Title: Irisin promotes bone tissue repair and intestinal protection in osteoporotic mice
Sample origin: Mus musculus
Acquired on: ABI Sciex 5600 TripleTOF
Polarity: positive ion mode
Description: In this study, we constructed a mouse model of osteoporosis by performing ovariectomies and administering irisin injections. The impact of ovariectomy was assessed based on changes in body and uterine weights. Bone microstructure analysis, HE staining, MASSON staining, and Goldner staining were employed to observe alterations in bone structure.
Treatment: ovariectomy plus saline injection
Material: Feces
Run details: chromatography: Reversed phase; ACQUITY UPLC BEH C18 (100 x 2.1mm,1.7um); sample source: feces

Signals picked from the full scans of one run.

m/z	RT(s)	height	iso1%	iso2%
173.0787	728	7.5e5	-	-
128.1073	728	2.8e6	-	-
90.9771	728	1.1e6	-	-
98.5125	729	5.5e6	-	-
113.0712	731	1.2e6	-	-
100.1199	732	5.9e5	-	-
142.1537	733	1.4e6	-	-
112.0953	733	9.1e5	-	-
101.0348	733	3.1e6	-	-
142.1654	733	9.0e5	-	-
102.1190	734	1.2e6	-	-
83.0610	735	4.2e6	-	-
113.0712	735	3.4e6	-	-
85.0402	735	1.7e6	-	-
81.0453	735	1.1e6	-	-
115.0504	735	9.8e5	-	-
98.0935	735	1.2e6	-	-
87.0922	736	6.0e6	-	-
98.5125	736	5.3e6	-	-
113.1076	736	4.2e6	-	-
123.0804	736	8.3e5	-	-
89.5072	737	3.3e6	-	-
101.0348	738	3.0e6	-	-
709.5404	738	1.0e6	-	-
75.1004	739	2.7e6	-	-
116.1072	739	9.1e5	-	-
87.0922	740	5.6e6	-	-
128.1387	741	1.9e6	-	-
131.1625	741	1.4e6	-	-
98.0937	741	1.1e6	-	-
226.9518	741	9.1e5	-	-
694.5671	742	2.0e6	29	-
136.0216	742	3.9e6	-	-
75.1004	742	2.6e6	-	-
113.0712	742	1.8e6	-	-
140.0819	742	1.6e6	-	-
81.0705	742	1.5e6	-	-
85.0401	742	6.8e5	-	-
110.0715	742	6.6e5	-	-
101.0348	743	1.4e6	-	-
142.1651	743	8.8e5	-	-
88.0762	744	4.8e6	-	-
115.1232	744	1.1e6	-	-
87.0922	744	5.8e6	-	-
113.1077	744	4.1e6	9	-
113.1157	744	2.2e6	-	-
98.0936	744	1.0e6	-	-
157.1782	744	9.2e5	-	-
331.2845	744	9.1e5	23	-
88.1126	746	3.1e6	-	-
83.0610	747	5.8e6	-	-
113.0712	747	3.3e6	-	-
101.0349	747	2.2e6	-	-
99.0559	747	2.0e6	-	-
101.0712	747	1.8e6	-	-
85.0402	747	1.4e6	-	-
123.0803	747	1.4e6	-	-
97.0766	747	1.2e6	-	-
112.0873	747	7.3e5	-	-
142.1542	749	1.6e6	-	-
128.1394	749	1.4e6	-	-
87.1003	749	8.5e5	-	-
693.5641	751	4.4e6	-	-
313.2738	751	1.4e6	-	-
153.1336	751	6.1e5	-	-
128.1390	752	2.0e6	-	-
536.1654	752	7.9e5	47	-
663.4536	752	1.7e6	-	-
101.0349	753	4.4e6	-	-
127.1313	753	1.8e6	-	-
76.0400	753	1.4e6	-	-
115.0505	753	1.1e6	-	-
158.1905	753	9.9e5	-	-
75.1006	754	2.7e6	-	-
116.1436	754	2.2e6	-	-
688.6083	754	6.9e5	-	-
84.0838	754	6.6e5	-	-
85.0402	754	3.3e6	-	-
99.0559	754	2.0e6	-	-
139.0745	754	1.5e6	-	-
81.0453	754	1.1e6	-	-
83.0610	755	3.1e6	-	-
140.0819	755	3.0e6	-	-
113.0712	755	2.6e6	-	-
110.0715	755	1.1e6	-	-
112.0508	755	8.8e5	-	-
112.0873	755	6.4e5	-	-
708.5129	756	1.4e6	36	-
75.1004	757	2.5e6	-	-
685.4358	757	7.8e5	-	-
87.0922	758	6.5e6	-	-
100.1159	758	3.8e6	-	-
762.5587	758	3.2e6	51	17
128.1395	758	1.7e6	-	-
736.5427	758	9.0e5	52	-
100.1229	758	7.4e5	-	-
98.1003	758	1.1e6	-	-
98.0937	758	1.1e6	-	-
115.0868	758	9.9e5	-	-
87.0558	759	3.9e6	-	-
